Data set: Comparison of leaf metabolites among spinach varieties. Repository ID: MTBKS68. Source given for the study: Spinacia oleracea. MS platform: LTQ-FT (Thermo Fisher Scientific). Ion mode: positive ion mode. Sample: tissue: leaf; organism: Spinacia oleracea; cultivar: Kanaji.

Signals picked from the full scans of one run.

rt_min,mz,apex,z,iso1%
43.77,614.471,1.2e4,-,-
43.77,780.616,1.0e4,-,-
43.79,1388.830,2.1e4,-,-
43.82,775.524,3.1e4,-,-
43.84,389.272,2.9e4,-,-
43.84,390.757,6.1e3,-,-
43.91,522.356,4.6e4,-,-
43.91,784.489,1.2e4,-,-
43.91,786.527,7.4e3,-,-
43.94,392.802,6.5e3,-,-
43.96,188.019,1.3e4,-,-
43.96,778.447,7.8e3,-,-
43.99,306.743,1.4e4,-,-
44.01,714.478,6.8e3,-,-
44.04,390.279,3.3e4,2,52
44.04,188.020,1.1e4,-,-
44.04,786.626,8.5e3,-,-
44.06,376.042,3.9e4,-,-
44.06,1120.731,1.6e4,-,-
44.09,392.284,2.4e4,2,41
44.09,541.282,2.0e4,-,-
44.09,235.182,1.7e4,-,-
44.09,390.789,8.5e3,-,-
44.14,784.645,1.2e4,-,-
44.14,392.802,7.8e3,-,-
44.14,378.046,6.8e3,-,-
44.18,188.019,9.7e3,-,-
44.18,753.529,9.3e3,-,-
44.21,389.272,1.6e4,-,-
44.21,392.803,8.5e3,-,-
44.23,781.495,1.5e4,-,-
44.23,1394.871,1.5e4,-,-
44.23,1387.822,1.4e4,-,-
44.23,975.549,1.1e4,-,-
44.23,840.503,1.0e4,-,-
44.23,143.118,9.1e3,-,-
44.23,392.773,6.0e3,-,-
44.26,381.036,2.0e4,-,-
44.26,235.176,6.9e3,-,-
44.28,378.030,2.6e4,1,20
